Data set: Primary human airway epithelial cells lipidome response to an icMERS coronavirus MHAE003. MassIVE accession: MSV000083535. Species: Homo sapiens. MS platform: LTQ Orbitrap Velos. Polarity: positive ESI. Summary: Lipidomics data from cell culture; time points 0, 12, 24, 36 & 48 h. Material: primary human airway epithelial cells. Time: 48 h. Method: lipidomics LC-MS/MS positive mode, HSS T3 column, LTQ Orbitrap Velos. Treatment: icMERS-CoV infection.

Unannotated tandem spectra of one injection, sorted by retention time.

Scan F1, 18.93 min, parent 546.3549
[528.5688,100] / [184.1138,83] / [529.5798,35] / [184.8310,13] / [485.4163,3] / [125.0848,2] / [459.5448,2] / [441.4298,2] / [501.5991,2] / [483.5127,2] / [511.5359,2] / [530.5916,1] / [434.5250,1] / [510.4517,1] / [486.4983,1] / [417.3271,1]

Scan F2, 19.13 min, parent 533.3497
[436.8693,100] / [515.5695,97] / [516.5944,55] / [199.2386,46] / [498.7281,41] / [348.8623,38] / [392.9297,36] / [475.4152,36] / [501.4360,31] / [497.5187,29] / [399.3022,24] / [507.9885,23] / [470.3824,21] / [477.4126,21] / [215.1812,20] / [473.4899,20] / [485.1643,19] / [514.5705,17] / [392.0457,17] / [488.5296,15] / [525.0421,14] / [421.6955,14] / [435.1828,12] / [456.9235,12] / [471.1018,12] / [363.0812,12] / [444.8582,11] / [315.6753,11]

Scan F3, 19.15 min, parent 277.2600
[259.2938,100] / [221.2433,18] / [149.1257,18] / [231.2388,15] / [137.0929,10] / [123.1008,9] / [207.1212,9] / [203.1268,9] / [219.2458,9] / [146.1081,9] / [249.2534,8] / [241.2580,7] / [260.2449,7] / [135.0747,7] / [165.1317,5] / [177.1564,5] / [181.2001,4] / [191.2108,3] / [173.2215,3] / [139.1859,3] / [153.0174,2] / [146.9563,2] / [218.2235,2] / [180.2337,2] / [205.1831,2] / [107.1409,2] / [247.0286,2] / [133.1296,2]

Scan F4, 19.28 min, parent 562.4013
[544.6005,100] / [545.6171,60] / [553.4709,48] / [504.5788,35] / [517.4985,27] / [543.7322,24] / [554.1560,21] / [418.4442,17] / [475.4184,16] / [530.6083,13] / [417.4435,12] / [527.6194,12] / [499.6071,10] / [292.3271,9] / [450.5093,9] / [495.9225,9] / [455.0114,8] / [419.4457,8] / [503.5961,7] / [502.5931,6] / [449.6583,6] / [336.3596,6] / [518.5276,6] / [432.5295,5] / [443.4669,5] / [477.8338,5] / [546.5531,5] / [529.8495,5]

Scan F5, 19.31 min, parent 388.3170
[371.3455,100] / [370.3966,64] / [332.3518,36] / [325.3781,23] / [343.3499,15] / [331.3461,12] / [372.0048,11] / [314.1532,7] / [328.3454,6] / [352.3846,6] / [356.4405,6] / [351.3240,6] / [290.3596,4] / [329.0486,3] / [346.2943,3] / [303.2644,3] / [355.6865,3] / [246.2101,3] / [300.3694,3] / [180.1693,3] / [330.2296,3] / [333.1828,2] / [181.1567,2] / [220.2529,2] / [344.0940,2] / [358.3606,2] / [379.3398,2] / [243.2935,2]

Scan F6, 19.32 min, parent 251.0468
[234.1913,100] / [123.1381,73] / [194.2153,53] / [179.2126,48] / [139.1820,37] / [195.2063,35] / [181.2347,25] / [215.2720,22] / [151.1711,20] / [135.1445,12] / [173.9156,9] / [224.8315,6] / [157.2021,5] / [222.1387,5]

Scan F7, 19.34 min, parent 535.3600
[475.4862,100] / [517.6137,25] / [476.5124,10] / [499.4156,5] / [477.5527,5] / [516.6218,5] / [518.5678,5] / [447.1841,4] / [503.5532,4] / [436.5049,4] / [184.2158,3] / [199.2265,3] / [419.4566,3] / [479.5529,3] / [459.4733,3] / [493.5664,2] / [215.2251,2] / [500.5210,2] / [497.5725,2] / [458.4064,2] / [439.2095,2] / [489.5164,2] / [185.2207,2] / [471.5555,2] / [455.8900,2] / [491.5790,1] / [507.6566,1] / [416.1296,1]

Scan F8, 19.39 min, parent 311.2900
[151.1968,100] / [149.1839,14] / [251.2790,12] / [151.8546,10] / [165.8792,6] / [167.1853,6] / [139.1743,5] / [163.1451,4] / [141.1609,4] / [294.2020,3] / [276.3028,3] / [99.1362,2] / [143.1240,2] / [175.1939,2] / [234.1403,2] / [181.2120,2] / [252.2133,1] / [279.2260,1]

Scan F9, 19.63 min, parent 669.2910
[621.4609,100] / [195.1589,41] / [651.5892,25] / [595.4545,13] / [652.5499,12] / [611.5944,12] / [650.7198,11] / [571.7709,10] / [637.7137,9] / [613.5223,8] / [609.5229,7] / [568.5927,5] / [557.6963,5] / [605.8770,5] / [549.4759,5] / [633.7103,5] / [622.8843,4] / [653.8275,4] / [584.4372,3] / [593.6657,3] / [596.6833,3] / [634.4368,3] / [529.4611,3] / [624.5468,3] / [610.5936,3] / [622.1880,3] / [587.7991,3] / [625.5748,3]

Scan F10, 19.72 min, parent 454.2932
[436.4680,100] / [314.1812,81] / [437.4832,32] / [409.3238,25] / [391.4665,17] / [419.5143,5] / [369.4329,3] / [393.4586,3] / [445.6575,2] / [417.9303,2] / [421.4405,2] / [282.3454,1] / [407.7997,1] / [363.3673,1] / [426.7072,1] / [142.1663,1] / [438.3839,1] / [352.4371,1] / [216.2569,1] / [198.2528,1] / [228.1401,1]

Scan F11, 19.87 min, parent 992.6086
[184.0731,100] / [104.1070,76] / [496.3394,57] / [497.3423,56] / [185.0770,10] / [478.3288,10] / [479.3319,9] / [105.1101,8] / [258.1094,3] / [313.2729,2] / [124.9995,1]

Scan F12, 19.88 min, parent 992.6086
[496.4843,100] / [497.4975,79] / [600.6047,31] / [599.6073,27] / [478.5012,16] / [479.4628,13] / [510.5511,7] / [511.5082,6] / [933.9370,2] / [974.7366,2] / [498.3475,1]

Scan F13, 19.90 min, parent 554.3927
[496.5501,100] / [481.4575,12] / [537.6359,10] / [536.6037,9] / [491.5379,5] / [354.4144,3] / [497.3989,3] / [498.3285,3] / [519.7095,2] / [227.2890,2] / [495.5747,2] / [535.8403,1] / [522.6516,1] / [465.6598,1] / [473.4854,1] / [490.5666,1] / [470.4640,1] / [494.5869,1]

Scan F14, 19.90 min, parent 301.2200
[301.2158,100] / [217.1220,89] / [189.0908,20] / [188.0829,6] / [149.0595,3] / [216.1141,2] / [140.1432,2] / [283.2059,1]

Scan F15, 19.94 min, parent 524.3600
[184.0731,100] / [185.0767,21] / [186.0774,14] / [104.1069,5] / [440.2912,2] / [124.9997,2] / [384.2274,2] / [105.1102,1] / [506.3503,1]

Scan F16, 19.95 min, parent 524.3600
[184.1325,100] / [506.5167,88] / [505.5348,40] / [185.1179,31] / [186.1101,19] / [504.5212,3] / [440.5047,2] / [496.5134,2] / [468.5078,2] / [507.6691,2] / [411.4327,2] / [125.0276,1] / [479.5342,1] / [412.4630,1]

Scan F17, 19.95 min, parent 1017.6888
[184.0733,100] / [496.3400,25] / [104.1071,19] / [522.3555,6] / [478.3294,5] / [124.9999,2] / [504.3448,1] / [258.1097,1]

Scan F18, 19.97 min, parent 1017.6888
[522.5209,100] / [496.5255,99] / [625.6602,38] / [478.4859,18] / [504.5358,11] / [510.5471,8] / [679.6246,6] / [536.5195,6] / [958.8829,2] / [523.5786,2] / [624.8839,1] / [497.9265,1] / [1000.0883,1]

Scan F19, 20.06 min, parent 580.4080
[522.5073,100] / [562.5875,20] / [563.5020,19] / [184.1404,7] / [561.6002,7] / [517.5136,5] / [525.3573,5] / [571.8177,4] / [521.5558,4] / [520.6274,4] / [309.3826,4] / [545.5246,3] / [523.4971,3] / [535.6552,3] / [534.9940,3] / [524.4447,3] / [468.3947,3] / [564.3325,3] / [490.5224,3] / [445.5311,3] / [548.5788,2] / [489.4926,2] / [503.6045,2] / [477.4159,2] / [443.5018,2] / [475.4905,2] / [353.3555,2] / [544.5868,2]

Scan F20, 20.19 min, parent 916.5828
[255.2972,100] / [899.6820,42] / [256.0458,10] / [518.5248,10] / [515.6233,4] / [898.3691,3] / [829.8756,3] / [559.6261,3] / [900.4572,2] / [235.1591,2] / [451.3550,2] / [603.5515,1] / [857.8549,1] / [645.5770,1] / [647.7407,1] / [199.2420,1] / [459.4112,1] / [811.8475,1] / [427.4872,1]

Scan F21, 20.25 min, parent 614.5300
[614.5350,100] / [140.1433,54] / [460.4121,19] / [502.4112,19] / [475.3990,15] / [501.4148,9] / [503.4170,8] / [476.4062,7] / [363.2741,3] / [348.2871,2] / [461.4150,2] / [389.2896,2] / [542.4917,2] / [141.1465,2] / [364.2811,1] / [133.0859,1] / [599.5128,1] / [140.1096,1] / [486.4291,1] / [321.2756,1]

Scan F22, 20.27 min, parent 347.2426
[291.2604,100] / [235.2268,19] / [330.4071,3] / [292.2062,3] / [193.1949,3] / [235.9408,2] / [149.1852,2] / [231.1244,1] / [177.2250,1]

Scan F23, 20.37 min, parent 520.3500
[419.2342,100] / [363.1717,89] / [475.2971,39] / [520.3557,5] / [307.1089,4] / [461.2563,2] / [184.0725,1]

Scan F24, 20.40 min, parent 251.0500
[234.2241,100] / [191.2167,47] / [180.1623,47] / [205.2455,34] / [215.2365,34] / [152.1958,31] / [117.1318,31] / [107.1340,21] / [232.2930,20] / [192.2390,18] / [167.9389,14] / [131.1358,9]

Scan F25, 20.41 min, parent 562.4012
[544.6284,100] / [392.1494,50] / [433.2133,39] / [545.5576,38] / [517.6876,32] / [499.5556,30] / [551.0843,28] / [502.5970,22] / [475.7151,21] / [530.5330,20] / [553.6814,19] / [450.5196,18] / [543.6923,16] / [506.6085,15] / [526.6752,14] / [501.5026,13] / [474.7209,11] / [505.5066,11] / [489.5760,9] / [349.3567,8] / [434.0708,8] / [527.7259,7] / [514.6869,7] / [376.1493,7] / [362.4177,7] / [121.1584,7] / [353.8466,7] / [383.4353,7]

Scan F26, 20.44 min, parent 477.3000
[434.2351,100] / [365.1769,92] / [364.1730,51] / [421.2411,28] / [308.1129,14] / [433.2297,13] / [102.1273,13] / [416.2226,12] / [309.1153,10] / [420.2343,10] / [363.1578,10] / [419.2226,7] / [314.2743,7] / [364.2787,7] / [347.1181,6] / [441.3692,6] / [99.0893,6] / [255.8958,6] / [207.0498,6] / [307.1067,6] / [455.0380,6] / [106.9090,6] / [286.3082,6] / [328.1011,5] / [384.0728,5] / [112.9089,5] / [206.8464,5] / [259.1444,5]

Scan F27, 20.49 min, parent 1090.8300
[615.7365,100] / [616.7310,51] / [614.7104,36] / [1074.0305,10] / [1027.9132,8] / [1072.8190,6] / [877.7893,4] / [269.2599,4] / [1055.7518,3] / [899.7543,3] / [749.9684,3] / [999.9272,3] / [1054.8937,3] / [791.9365,3] / [1033.8206,2] / [505.4037,2] / [1033.1771,2] / [1009.7678,2] / [988.7679,2] / [1002.6820,2] / [623.5750,2] / [1017.7174,2] / [993.8005,2] / [593.6659,2] / [777.5709,1] / [879.9286,1] / [853.2714,1] / [878.6421,1]

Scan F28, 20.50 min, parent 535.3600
[184.0732,100] / [227.1754,60] / [195.0015,54] / [269.2474,53] / [308.1985,46] / [493.1512,39] / [375.7317,38] / [207.0406,30] / [519.9099,30] / [364.1637,29] / [137.0984,28] / [207.0600,25] / [323.0598,23]

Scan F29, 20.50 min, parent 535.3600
[475.4460,100] / [517.6069,25] / [476.4936,9] / [526.8657,8] / [479.3028,6] / [490.5308,5] / [477.5400,4] / [269.2672,4] / [499.7812,4] / [493.5264,4] / [419.4794,4] / [518.6035,4] / [503.5195,3] / [489.6511,3] / [195.1384,3] / [423.5093,3] / [500.6506,3] / [447.7685,2] / [516.8389,2] / [450.3839,2] / [405.9815,2] / [359.2756,2] / [184.1857,2] / [210.2263,2] / [433.4348,2] / [255.8156,1] / [431.7111,1] / [480.0576,1]

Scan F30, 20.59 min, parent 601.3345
[590.1648,100] / [583.5867,53] / [584.6851,31] / [341.3904,21] / [461.6644,21] / [519.4604,12] / [487.6526,10] / [415.2988,9] / [429.4991,8] / [543.3646,7] / [462.6594,7] / [527.5343,7] / [582.5350,6] / [541.4334,5] / [503.6654,5] / [502.6624,5] / [509.3426,5] / [489.5683,5] / [556.5878,5] / [592.5707,4] / [416.4776,4] / [499.7065,4] / [528.5055,4] / [540.5523,4] / [545.5102,4] / [591.2538,4] / [388.3571,4] / [566.8870,4]

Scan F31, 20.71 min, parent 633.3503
[597.6005,100] / [419.4109,46] / [216.2099,18] / [567.5654,6] / [383.4286,6] / [598.2944,5] / [216.8803,3] / [501.4919,3] / [570.5365,3] / [298.2820,3] / [420.2834,2] / [615.6706,1] / [159.1788,1] / [539.6476,1] / [445.4516,1] / [599.0555,1]

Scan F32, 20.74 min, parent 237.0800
[195.0359,100] / [116.9679,54] / [237.0830,13] / [134.9784,7] / [152.9890,2] / [219.2107,2]

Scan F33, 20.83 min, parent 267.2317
[267.2295,100] / [249.2208,77] / [137.1322,47] / [141.0908,41] / [183.1376,40] / [165.1272,32] / [109.1011,31] / [95.0855,31] / [123.1167,30] / [179.1429,28] / [151.1479,21] / [221.2260,20] / [231.2104,19] / [165.1637,16] / [151.1116,15] / [113.0596,15] / [193.1583,12] / [155.1065,11] / [210.1850,11] / [97.1011,10] / [111.1168,10] / [137.0958,9] / [123.0804,9] / [139.1115,7] / [161.1323,7] / [169.1220,6] / [163.1478,6] / [211.1689,6]

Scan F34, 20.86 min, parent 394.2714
[377.4285,100] / [378.6685,1]

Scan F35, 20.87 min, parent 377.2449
[155.0105,100] / [321.3700,55] / [125.1496,43] / [307.3184,34] / [265.1964,33] / [293.3550,31] / [195.2420,29] / [317.3716,24] / [349.3595,23] / [167.1514,20] / [279.3344,20] / [139.1812,18] / [331.3947,18] / [237.2809,18] / [303.3380,16] / [151.1504,14] / [247.3026,14] / [99.1214,12] / [155.8088,12] / [342.4178,11] / [149.1923,11] / [191.1382,10] / [281.3427,10] / [261.3253,10] / [234.2107,9] / [330.3503,7]

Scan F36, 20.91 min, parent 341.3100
[323.3828,100] / [281.2366,34] / [271.1245,18] / [97.1281,16] / [324.3217,15] / [149.1837,11] / [295.3525,10] / [257.2556,9] / [247.3058,9] / [305.3363,9] / [151.1913,8] / [125.1362,7] / [325.2265,6] / [282.0876,6] / [203.2073,5] / [279.3433,4] / [286.1489,4] / [312.6977,4] / [167.1779,4] / [197.1463,3] / [243.2886,3]

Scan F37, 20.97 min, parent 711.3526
[653.2988,100] / [597.2369,30] / [369.1819,17] / [255.2311,14] / [168.1376,5] / [259.1686,5] / [283.2641,4] / [195.0352,4] / [256.2337,3] / [202.1069,3] / [103.0390,2] / [133.0855,2] / [309.2803,2] / [117.0540,2] / [282.2468,2] / [264.2701,2] / [643.0052,2] / [150.8133,2] / [208.8846,1] / [119.0858,1] / [483.3112,1] / [142.0633,1] / [418.9059,1] / [440.1409,1] / [285.1180,1] / [148.0416,1] / [276.1031,1] / [239.1095,1]

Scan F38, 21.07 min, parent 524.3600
[506.5332,100] / [505.5598,32] / [184.1172,19] / [185.0988,7] / [186.1231,5] / [507.3877,4] / [463.3775,3]

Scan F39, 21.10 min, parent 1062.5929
[1045.8611,100] / [1044.3667,17] / [777.6884,14] / [642.4712,11] / [493.5485,8] / [593.6846,8] / [981.8628,8] / [942.9684,8] / [535.6588,7] / [784.9371,7] / [1032.6731,7] / [838.2585,7] / [710.8275,7] / [1019.3167,7] / [909.9020,6] / [1026.7838,6] / [622.6288,6] / [1046.7687,6] / [1030.1178,6] / [583.3620,6] / [682.2507,5] / [993.8958,5] / [833.8654,5] / [822.8302,5] / [1020.1116,5] / [544.5977,4] / [703.3729,4] / [818.7997,4]

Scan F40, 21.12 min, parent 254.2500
[219.2441,100] / [138.1824,15] / [139.1725,13] / [128.1622,9] / [238.1467,9] / [170.1734,8] / [142.1802,7] / [220.0588,7] / [194.1130,5] / [180.2314,4] / [135.1534,4] / [125.0495,3] / [167.1993,2] / [107.1227,2] / [221.1347,2] / [124.0466,2]

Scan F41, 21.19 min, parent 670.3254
[255.2314,100] / [281.2468,16] / [282.2510,14] / [133.0861,10] / [283.2623,6] / [164.9204,6] / [487.3438,5] / [194.1605,4] / [140.1425,4] / [312.3028,4] / [305.9797,4] / [541.1699,4] / [117.0655,4] / [100.1121,4] / [311.2916,4] / [261.1338,4] / [108.8806,4] / [212.7900,3] / [463.2387,3] / [574.2076,3] / [368.0020,3] / [260.8103,3] / [304.1932,3] / [187.2159,3] / [109.0003,3] / [108.9668,3] / [605.8549,3] / [137.0974,3]

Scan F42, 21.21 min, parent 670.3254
[653.4845,100] / [652.7085,50] / [255.2751,17] / [625.6700,7] / [611.4443,6] / [654.2288,6] / [612.6624,6] / [610.1437,5] / [651.7053,4] / [558.7059,4] / [597.4076,4] / [638.5978,4] / [626.7282,4] / [607.6546,4] / [594.5107,4] / [281.2899,3] / [571.9537,3] / [614.4664,3] / [589.5691,3] / [572.7810,3] / [617.4038,3] / [608.7280,3] / [593.4995,3] / [557.6697,3] / [639.4225,2] / [624.7233,2] / [634.6361,2] / [552.9078,2]

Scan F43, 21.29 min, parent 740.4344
[371.2172,100] / [123.1167,21] / [324.2168,15] / [740.4320,15] / [255.2315,14] / [202.1071,14] / [331.1859,7] / [397.2327,6] / [103.0389,4] / [453.2951,3] / [693.4324,2] / [269.2472,2] / [571.3224,2] / [162.0759,1] / [125.0960,1] / [284.1845,1]

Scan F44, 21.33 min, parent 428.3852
[383.4486,100] / [285.1990,74] / [411.3945,60] / [410.4253,51] / [319.0333,17] / [341.1956,16] / [269.3217,12] / [396.4324,8] / [370.3834,7] / [347.3714,7] / [214.2575,6] / [325.3953,6] / [368.2336,6] / [384.3647,6] / [255.2941,5] / [209.0135,5] / [316.3626,5] / [372.4469,4] / [298.3578,4] / [267.3271,4] / [354.4315,3] / [369.4343,3] / [283.8071,3] / [412.0675,3] / [286.0126,3] / [371.2362,2] / [103.0590,2] / [227.2406,2]

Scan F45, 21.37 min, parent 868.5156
[371.3624,100] / [654.6174,58] / [581.5673,39] / [499.4728,38] / [216.2263,37] / [821.7673,35] / [453.4522,26] / [298.3143,21] / [736.7085,18] / [571.6322,15] / [324.3602,13] / [699.6414,10] / [372.1673,6] / [202.1521,6] / [693.6909,5] / [538.5115,5] / [416.3533,5] / [397.3540,4] / [614.5922,3] / [851.7328,2] / [850.7023,2] / [367.4321,2] / [655.5197,2] / [459.4856,2] / [582.4451,2] / [689.7668,2] / [683.8547,2] / [680.7188,2]

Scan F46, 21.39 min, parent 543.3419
[525.6143,100] / [526.6255,41] / [498.5362,27] / [531.7365,24] / [524.7176,19] / [487.4691,15] / [483.4685,15] / [440.9060,15] / [482.4308,14] / [535.1453,12] / [511.6611,12] / [485.5809,11] / [508.5480,9] / [507.7089,8] / [436.8970,8] / [351.3885,8] / [534.3376,7] / [499.7079,7] / [443.6562,7] / [431.5231,7] / [322.9720,6] / [500.4781,6] / [349.4237,6] / [527.2564,6] / [512.7686,6] / [449.6620,6] / [518.0983,6] / [215.9818,5]

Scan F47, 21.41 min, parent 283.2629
[247.3129,100] / [151.1677,22] / [163.1747,19] / [129.1014,13] / [165.1987,11] / [149.1806,9] / [227.2555,9] / [155.1475,8] / [121.0812,7] / [139.1855,7] / [248.1654,6] / [209.1952,6] / [113.1043,5] / [183.0571,5] / [127.1381,4] / [192.1657,4] / [208.1507,3]

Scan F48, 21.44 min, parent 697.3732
[639.3197,100] / [611.3246,53] / [369.1819,42] / [255.2316,37] / [697.3720,23] / [583.2575,14] / [103.0390,13] / [256.2343,9] / [433.1511,8] / [621.3162,5] / [235.1236,4] / [269.2481,4] / [313.1235,4] / [179.0605,3] / [270.2503,3] / [377.0896,3] / [133.0855,3] / [172.8616,3] / [379.3889,3] / [195.0421,2] / [114.9856,2]

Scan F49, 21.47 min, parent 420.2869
[403.3871,100] / [402.4664,19] / [155.1054,17] / [403.9926,7] / [401.4284,6] / [250.0518,3] / [153.1728,3] / [364.3732,2] / [375.4628,2] / [360.4101,2] / [374.3824,2] / [411.9656,2]

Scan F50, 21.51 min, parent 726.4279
[639.3210,100] / [611.3254,68] / [369.1825,44] / [583.2595,18] / [726.4269,18] / [433.1521,11] / [197.0719,6] / [184.0735,6] / [255.2319,6] / [133.0853,6] / [605.5702,5] / [527.1948,5] / [542.4962,5] / [543.4803,5] / [555.2567,4] / [534.8010,4] / [162.9175,4] / [186.2306,4] / [389.3450,4] / [120.9660,4] / [253.1424,4] / [490.1904,4] / [637.3249,4] / [272.8948,3] / [587.3561,3]

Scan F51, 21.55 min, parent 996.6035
[581.5965,100] / [782.7186,91] / [864.8093,36] / [298.2685,22] / [499.4756,13] / [699.6580,11] / [216.1763,9] / [808.8134,3] / [821.8314,3] / [367.4390,3] / [416.4103,2] / [742.6846,2] / [865.8212,2] / [783.9053,2] / [610.6113,1] / [978.7853,1] / [650.6327,1] / [568.6500,1]
